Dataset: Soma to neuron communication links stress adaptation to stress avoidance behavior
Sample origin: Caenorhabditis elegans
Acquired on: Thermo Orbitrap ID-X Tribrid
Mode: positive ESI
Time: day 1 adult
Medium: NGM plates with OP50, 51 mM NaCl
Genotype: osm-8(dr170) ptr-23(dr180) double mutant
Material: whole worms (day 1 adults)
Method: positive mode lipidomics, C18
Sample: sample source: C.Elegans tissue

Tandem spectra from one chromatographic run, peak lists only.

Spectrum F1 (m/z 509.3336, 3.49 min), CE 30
492.344; 7
466.292; 5
369.291; 4
368.348; 4
368.287; 98
367.284; 14
309.299; 4
184.073; 100
121.101; 3
109.101; 3
104.107; 61
95.085; 3
83.085; 4
69.070; 3

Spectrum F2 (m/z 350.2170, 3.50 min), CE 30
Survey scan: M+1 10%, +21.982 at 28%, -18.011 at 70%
302.253; 44
184.073; 56
151.097; 100
142.883; 40
133.086; 44
111.080; 48
89.060; 91
67.002; 49
60.947; 43

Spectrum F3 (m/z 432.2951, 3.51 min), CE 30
395.900; 29
362.835; 33
262.054; 35
88.112; 100
74.096; 42

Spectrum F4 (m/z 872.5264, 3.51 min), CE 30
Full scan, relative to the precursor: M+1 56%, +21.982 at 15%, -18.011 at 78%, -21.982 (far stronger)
872.522; 10
185.077; 5
184.073; 100
125.000; 2

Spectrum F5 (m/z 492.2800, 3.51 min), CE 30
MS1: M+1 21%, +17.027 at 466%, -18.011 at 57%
400.977; 36
363.173; 100
312.986; 38
201.777; 31
185.084; 38
102.128; 44
102.110; 33
88.112; 81
74.097; 35
65.959; 33

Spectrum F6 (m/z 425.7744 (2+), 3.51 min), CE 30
728.419; 13
425.775; 100
384.734; 62
297.691; 14
285.184; 24
284.684; 61
202.108; 25
184.074; 16
166.156; 10
147.036; 12
123.117; 27
109.101; 17
95.085; 10

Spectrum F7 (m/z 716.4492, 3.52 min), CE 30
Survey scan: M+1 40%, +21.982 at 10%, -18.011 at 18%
716.443; 4
184.073; 100
89.059; 2
86.096; 3

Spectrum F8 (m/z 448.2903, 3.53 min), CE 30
400.026; 20
184.073; 21
119.074; 19
88.112; 100

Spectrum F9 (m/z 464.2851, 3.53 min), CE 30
449.156; 30
360.435; 33
303.810; 27
171.138; 100
119.959; 33
110.885; 30
88.112; 75
52.994; 32

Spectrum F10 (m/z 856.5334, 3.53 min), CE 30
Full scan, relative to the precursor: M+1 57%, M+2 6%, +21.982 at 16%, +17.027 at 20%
856.528; 5
185.077; 4
184.073; 100
125.000; 2

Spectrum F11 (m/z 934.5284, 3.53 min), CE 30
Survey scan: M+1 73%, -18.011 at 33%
185.077; 3
184.073; 100
125.000; 2

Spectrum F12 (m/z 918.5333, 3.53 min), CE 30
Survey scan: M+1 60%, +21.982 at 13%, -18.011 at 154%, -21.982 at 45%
185.077; 5
184.073; 100

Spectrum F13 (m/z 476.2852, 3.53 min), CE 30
255.490; 52
123.117; 100
88.112; 64
63.864; 48
60.767; 57
60.763; 47
57.524; 52

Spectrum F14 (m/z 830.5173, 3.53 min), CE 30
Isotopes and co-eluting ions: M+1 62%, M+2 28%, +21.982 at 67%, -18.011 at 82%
830.521; 3
185.077; 3
184.073; 100
125.000; 2

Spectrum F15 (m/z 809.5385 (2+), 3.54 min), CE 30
1435.923; 17
1434.909; 17
1152.742; 8
1151.739; 11
809.540; 100
659.446; 14
658.944; 15
618.412; 10
617.903; 10
517.859; 8
385.269; 22
202.107; 16
184.169; 9
184.073; 88

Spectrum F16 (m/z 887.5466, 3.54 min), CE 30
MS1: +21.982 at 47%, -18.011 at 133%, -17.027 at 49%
185.076; 7
184.073; 100
125.000; 2

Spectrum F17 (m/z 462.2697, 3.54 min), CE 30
267.726; 43
104.436; 48
88.112; 100
87.727; 46
87.441; 50
80.190; 43
63.863; 47
62.802; 52
51.631; 50

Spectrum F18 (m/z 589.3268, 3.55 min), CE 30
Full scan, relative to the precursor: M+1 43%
522.415; 62
285.184; 63
230.996; 67
184.075; 75
123.117; 61
119.085; 100
77.102; 60

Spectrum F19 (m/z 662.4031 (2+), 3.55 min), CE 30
662.406; 13
216.123; 4
184.073; 100

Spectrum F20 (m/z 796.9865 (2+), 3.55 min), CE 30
1295.768; 12
796.988; 100
746.944; 11
689.928; 16
646.392; 13
548.341; 16
360.164; 10
285.182; 13
284.186; 9
216.123; 54
202.107; 15
184.170; 32
184.073; 92
166.159; 11

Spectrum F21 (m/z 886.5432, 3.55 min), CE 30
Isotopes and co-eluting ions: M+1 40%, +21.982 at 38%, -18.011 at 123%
886.544; 3
185.076; 3
184.073; 100
125.000; 2

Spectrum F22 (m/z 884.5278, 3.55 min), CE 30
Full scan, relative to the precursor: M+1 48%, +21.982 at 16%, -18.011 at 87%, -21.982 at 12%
884.526; 3
185.077; 3
184.073; 100
125.000; 2

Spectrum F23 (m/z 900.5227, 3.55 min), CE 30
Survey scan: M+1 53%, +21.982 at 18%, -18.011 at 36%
717.462; 5
185.077; 3
184.073; 100

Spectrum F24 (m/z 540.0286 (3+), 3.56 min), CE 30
868.553; 26
718.964; 13
718.456; 33
717.959; 29
585.378; 23
540.030; 100
485.287; 18
476.318; 24
375.768; 17
335.230; 18
334.727; 47
327.201; 19
284.186; 16
202.108; 34

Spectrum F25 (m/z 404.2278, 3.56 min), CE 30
352.095; 53
300.787; 46
283.877; 42
99.043; 48
97.064; 52
88.112; 100

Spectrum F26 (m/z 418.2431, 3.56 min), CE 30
205.262; 59
164.954; 71
123.080; 63
113.060; 70
97.065; 55
90.925; 53
88.112; 100

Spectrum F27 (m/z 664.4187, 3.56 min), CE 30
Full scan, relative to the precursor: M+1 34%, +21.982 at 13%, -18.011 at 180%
185.077; 6
184.073; 100
86.096; 3

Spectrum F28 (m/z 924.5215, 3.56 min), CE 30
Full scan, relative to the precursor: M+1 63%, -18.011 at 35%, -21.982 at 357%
741.458; 2
216.122; 2
185.077; 3
184.073; 100

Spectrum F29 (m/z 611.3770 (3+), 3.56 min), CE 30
541.350; 9
528.339; 7
421.459; 7
312.716; 7
209.937; 8
207.626; 7
202.107; 11
184.073; 100

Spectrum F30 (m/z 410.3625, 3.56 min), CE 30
184.072; 55
133.064; 78
127.112; 59
59.060; 100

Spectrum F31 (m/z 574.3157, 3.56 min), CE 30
343.447; 8
119.085; 100
118.819; 8
100.065; 8
84.136; 8

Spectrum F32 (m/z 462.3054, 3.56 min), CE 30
344.113; 64
123.116; 78
123.080; 69
102.128; 76
99.044; 100
88.112; 70
68.945; 59
59.060; 74
51.985; 58

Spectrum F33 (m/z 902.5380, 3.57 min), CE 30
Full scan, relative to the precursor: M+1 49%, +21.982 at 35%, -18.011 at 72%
185.076; 2
184.073; 100
125.000; 2

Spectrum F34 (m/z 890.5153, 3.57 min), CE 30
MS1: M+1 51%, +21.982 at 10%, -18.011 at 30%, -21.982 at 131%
707.443; 3
185.077; 3
184.073; 100
124.999; 3

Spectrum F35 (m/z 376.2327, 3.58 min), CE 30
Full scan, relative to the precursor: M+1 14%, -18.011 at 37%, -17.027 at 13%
285.168; 51
184.073; 78
123.080; 73
113.060; 77
111.080; 51
99.044; 75
97.065; 65
88.112; 100
78.075; 49

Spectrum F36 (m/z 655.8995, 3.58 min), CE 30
639.312; 14
638.309; 59
583.245; 24
582.246; 100
581.247; 11
526.181; 22
525.179; 10
394.090; 7
393.086; 7
246.134; 7
216.122; 10
202.107; 8
184.073; 9
123.117; 13

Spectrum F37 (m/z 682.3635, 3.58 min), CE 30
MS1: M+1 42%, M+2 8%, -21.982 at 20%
637.306; 44
581.244; 65
544.504; 8
525.180; 9
500.724; 8
499.338; 13
205.070; 8
202.107; 12
184.073; 100
123.899; 8
123.117; 10
88.112; 11

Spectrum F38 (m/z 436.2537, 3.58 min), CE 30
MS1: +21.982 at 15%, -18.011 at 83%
123.651; 83
123.081; 96
112.759; 91
97.064; 96
82.482; 93
64.415; 100

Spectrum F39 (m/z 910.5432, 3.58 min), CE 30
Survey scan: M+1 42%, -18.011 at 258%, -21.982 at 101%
727.461; 5
185.077; 4
184.073; 100
125.000; 3

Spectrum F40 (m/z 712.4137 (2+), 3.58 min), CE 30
1126.625; 10
712.416; 28
605.858; 8
605.354; 11
463.762; 8
360.165; 6
356.704; 7
298.201; 10
217.127; 7
216.123; 56
202.107; 12
185.077; 6
184.073; 100
159.065; 7

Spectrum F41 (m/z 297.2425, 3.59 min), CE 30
297.240; 100
278.093; 48
163.061; 50
135.116; 54
109.101; 71

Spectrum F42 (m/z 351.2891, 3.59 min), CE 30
251.237; 52
191.179; 41
184.074; 43
137.133; 62
130.880; 37
123.117; 69
111.116; 52
109.101; 100
100.995; 45
69.070; 51

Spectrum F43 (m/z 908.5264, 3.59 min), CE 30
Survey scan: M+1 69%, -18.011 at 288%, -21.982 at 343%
849.450; 3
725.462; 10
185.077; 4
184.073; 100

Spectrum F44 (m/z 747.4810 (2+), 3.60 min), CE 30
747.479; 27
698.442; 2
639.918; 3
596.386; 5
564.372; 3
356.742; 3
285.182; 3
216.122; 9
202.108; 5
185.076; 6
184.170; 5
184.073; 100
184.052; 4
166.159; 4

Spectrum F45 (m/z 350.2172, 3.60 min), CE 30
260.567; 30
198.448; 29
184.073; 100
142.457; 27
120.354; 33
73.817; 24
68.699; 28
51.160; 35

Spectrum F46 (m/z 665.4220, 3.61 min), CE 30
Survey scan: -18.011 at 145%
186.078; 3
185.076; 14
184.073; 100

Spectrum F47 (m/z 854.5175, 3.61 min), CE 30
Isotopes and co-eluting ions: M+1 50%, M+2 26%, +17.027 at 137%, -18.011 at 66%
671.445; 2
185.077; 4
184.073; 100

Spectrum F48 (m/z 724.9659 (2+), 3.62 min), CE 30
1266.762; 10
1265.761; 17
1151.729; 14
724.966; 100
618.405; 12
617.905; 18
517.857; 9
517.354; 14
485.285; 10
476.316; 12
298.200; 10
216.123; 55
202.107; 16
184.073; 99

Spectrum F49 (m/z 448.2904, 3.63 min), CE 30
304.235; 100
303.232; 57
97.064; 50
95.085; 53
88.112; 97

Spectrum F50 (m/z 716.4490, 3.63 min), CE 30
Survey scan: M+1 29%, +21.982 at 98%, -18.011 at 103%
716.454; 5
185.077; 2
184.073; 100
184.052; 4
184.042; 2
133.086; 5
125.000; 2
123.117; 3
120.057; 15
104.106; 2
89.060; 2
86.097; 3

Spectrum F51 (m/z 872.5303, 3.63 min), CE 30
689.441; 3
185.077; 4
184.073; 100
125.000; 2

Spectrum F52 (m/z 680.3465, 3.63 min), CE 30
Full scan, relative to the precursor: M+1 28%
637.305; 28
581.243; 47
525.180; 14
418.438; 4
271.143; 5
237.989; 5
189.193; 4
184.073; 100
184.053; 5
179.785; 5
83.906; 5

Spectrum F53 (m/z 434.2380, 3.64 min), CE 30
228.704; 75
171.554; 92
88.112; 100
75.636; 74
57.910; 83
50.475; 65

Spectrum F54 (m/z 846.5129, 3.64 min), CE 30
663.429; 3
216.124; 2
185.076; 3
184.073; 100
123.117; 2

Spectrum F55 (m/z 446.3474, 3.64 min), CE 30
337.269; 33
303.232; 100
184.074; 40
95.086; 58
88.112; 83

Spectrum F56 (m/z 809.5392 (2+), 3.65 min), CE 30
1435.908; 12
1434.913; 17
1152.732; 7
1151.727; 14
809.539; 100
659.447; 14
658.945; 18
617.905; 16
517.356; 9
385.270; 14
202.107; 9
184.169; 23
184.073; 18
166.159; 9

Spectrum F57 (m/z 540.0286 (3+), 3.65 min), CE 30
868.553; 17
718.460; 23
717.957; 25
585.375; 33
540.029; 100
506.999; 14
485.286; 17
476.316; 29
375.768; 21
335.230; 18
334.727; 50
284.185; 17
202.107; 26
184.170; 15

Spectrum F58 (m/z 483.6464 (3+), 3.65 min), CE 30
633.892; 34
585.372; 40
576.374; 33
485.286; 50
483.647; 100
412.607; 41
412.276; 32
392.245; 39
391.743; 61
334.727; 74
284.683; 37
284.184; 49
216.123; 93
202.107; 85

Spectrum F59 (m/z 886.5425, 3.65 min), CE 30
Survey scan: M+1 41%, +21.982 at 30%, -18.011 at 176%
886.540; 2
185.076; 4
184.073; 100
125.000; 2

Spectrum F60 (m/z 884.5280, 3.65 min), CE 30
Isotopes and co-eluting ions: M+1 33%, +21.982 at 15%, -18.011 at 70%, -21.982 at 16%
185.076; 2
184.073; 100
124.999; 2

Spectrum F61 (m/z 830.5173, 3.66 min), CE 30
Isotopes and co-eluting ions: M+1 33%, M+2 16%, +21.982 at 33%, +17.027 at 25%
830.530; 3
784.476; 4
185.076; 3
184.073; 100

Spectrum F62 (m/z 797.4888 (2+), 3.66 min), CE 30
1410.760; 4
861.506; 4
810.938; 4
797.490; 29
618.395; 4
517.350; 4
490.435; 4
476.323; 5
360.167; 10
216.122; 6
202.108; 7
185.077; 7
184.170; 9
184.073; 100

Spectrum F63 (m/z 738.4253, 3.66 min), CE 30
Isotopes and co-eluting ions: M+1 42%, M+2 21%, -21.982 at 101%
679.359; 6
555.365; 8
321.112; 3
185.077; 4
184.073; 56
177.044; 3
167.174; 3
145.969; 3
120.150; 3
102.127; 100
86.096; 3

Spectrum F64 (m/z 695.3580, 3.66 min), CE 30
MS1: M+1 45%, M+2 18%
674.709; 11
636.333; 15
512.340; 17
511.340; 15
185.077; 11
184.073; 100

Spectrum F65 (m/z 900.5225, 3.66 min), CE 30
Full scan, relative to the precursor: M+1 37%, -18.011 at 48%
717.465; 5
185.077; 4
184.073; 100

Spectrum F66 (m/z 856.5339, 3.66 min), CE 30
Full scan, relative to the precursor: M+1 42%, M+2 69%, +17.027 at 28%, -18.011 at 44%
856.531; 3
185.077; 3
184.073; 100
124.999; 3

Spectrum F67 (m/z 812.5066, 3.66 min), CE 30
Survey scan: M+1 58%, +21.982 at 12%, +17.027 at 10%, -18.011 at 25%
812.511; 4
185.077; 3
184.073; 100
86.097; 4

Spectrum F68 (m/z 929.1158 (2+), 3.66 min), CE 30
1435.913; 12
1434.937; 13
929.118; 100
760.004; 14
759.503; 11
617.907; 11
423.321; 11
385.271; 15
341.243; 28
285.181; 16
202.107; 15
184.169; 35
184.073; 66
166.159; 19

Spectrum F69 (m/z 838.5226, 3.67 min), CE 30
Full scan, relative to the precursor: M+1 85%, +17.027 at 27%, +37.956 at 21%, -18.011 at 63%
838.522; 3
655.446; 3
185.077; 4
184.073; 100
125.000; 2

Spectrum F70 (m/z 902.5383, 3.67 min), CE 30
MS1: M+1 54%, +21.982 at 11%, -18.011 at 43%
185.076; 3
184.073; 100

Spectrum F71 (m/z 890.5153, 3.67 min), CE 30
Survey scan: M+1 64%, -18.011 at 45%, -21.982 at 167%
707.448; 2
185.077; 3
184.073; 100
125.000; 2

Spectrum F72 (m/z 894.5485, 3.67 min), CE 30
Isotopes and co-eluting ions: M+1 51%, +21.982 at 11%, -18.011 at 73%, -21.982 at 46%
894.551; 3
711.461; 3
185.076; 5
184.073; 100
124.999; 3

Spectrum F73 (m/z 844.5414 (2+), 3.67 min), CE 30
1390.882; 11
1107.696; 10
844.540; 78
715.959; 9
485.287; 10
423.321; 12
341.243; 10
312.714; 14
298.201; 23
285.181; 9
216.122; 21
202.107; 18
184.073; 100
166.159; 17

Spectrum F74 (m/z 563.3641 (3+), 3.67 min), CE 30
563.362; 100
541.345; 25
492.327; 34
491.992; 20
485.287; 28
391.742; 19
341.244; 19
313.215; 28
312.714; 61
285.185; 18
284.684; 21
284.186; 21
216.123; 67
202.107; 56

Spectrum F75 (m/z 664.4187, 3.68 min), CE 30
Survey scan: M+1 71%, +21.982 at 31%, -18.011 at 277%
186.077; 4
185.077; 10
184.073; 100
86.096; 2

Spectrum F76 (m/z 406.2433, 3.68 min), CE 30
317.809; 32
203.779; 33
184.073; 100
123.117; 52
88.111; 40

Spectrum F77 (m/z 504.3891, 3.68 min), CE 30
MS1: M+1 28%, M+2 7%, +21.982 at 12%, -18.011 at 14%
336.903; 84
178.077; 73
156.808; 93
88.112; 100
78.076; 93

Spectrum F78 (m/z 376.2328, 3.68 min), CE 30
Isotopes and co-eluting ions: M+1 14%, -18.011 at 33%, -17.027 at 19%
184.073; 80
159.115; 84
123.081; 72
113.061; 75
99.044; 88
97.064; 72
88.112; 100

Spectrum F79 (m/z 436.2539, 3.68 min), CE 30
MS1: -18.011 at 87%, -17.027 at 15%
223.131; 76
154.979; 59
113.060; 67
112.059; 73
88.112; 100

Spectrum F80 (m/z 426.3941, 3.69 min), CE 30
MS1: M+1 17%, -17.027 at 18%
227.863; 49
214.030; 52
184.072; 57
147.155; 52
123.117; 100
88.112; 93

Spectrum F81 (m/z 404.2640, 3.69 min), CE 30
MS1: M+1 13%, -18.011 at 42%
268.257; 60
233.700; 60
113.680; 63
99.043; 79
89.319; 54
88.112; 100
64.458; 49

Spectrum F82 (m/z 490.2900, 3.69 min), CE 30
447.250; 100
395.866; 30
88.112; 54

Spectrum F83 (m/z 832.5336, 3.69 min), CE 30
832.538; 5
786.489; 3
185.076; 5
184.073; 100
125.000; 2

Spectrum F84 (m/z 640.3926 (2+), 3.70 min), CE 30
982.581; 25
699.407; 10
640.398; 53
584.251; 27
533.835; 21
533.332; 38
485.285; 17
432.782; 20
391.743; 23
298.201; 19
285.183; 12
284.684; 14
216.123; 100
202.107; 23

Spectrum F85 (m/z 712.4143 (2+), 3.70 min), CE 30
886.891; 2
712.425; 16
653.345; 5
605.355; 2
533.331; 2
529.349; 8
426.272; 3
391.746; 3
360.165; 6
285.181; 2
216.124; 8
202.109; 2
185.077; 2
184.073; 100

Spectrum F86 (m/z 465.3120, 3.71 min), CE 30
391.807; 44
202.108; 100
123.117; 97
120.057; 38
89.059; 44
76.090; 35

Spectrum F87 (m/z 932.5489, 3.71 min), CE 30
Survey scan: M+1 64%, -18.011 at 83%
185.077; 2
184.073; 100

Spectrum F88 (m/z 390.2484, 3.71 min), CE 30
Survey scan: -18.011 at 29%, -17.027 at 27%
235.973; 51
149.023; 100
94.053; 45
88.112; 89

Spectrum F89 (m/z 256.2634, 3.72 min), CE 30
256.263; 100
113.307; 10
79.125; 9
72.836; 10
70.766; 8

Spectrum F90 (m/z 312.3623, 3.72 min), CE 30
312.362; 34
275.774; 7
143.043; 7
62.060; 100

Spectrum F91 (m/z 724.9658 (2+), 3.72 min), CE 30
1151.729; 14
768.459; 9
724.966; 100
618.406; 11
617.907; 20
574.371; 14
517.355; 16
476.316; 17
298.201; 10
285.182; 14
216.123; 48
202.107; 18
184.169; 24
184.073; 26
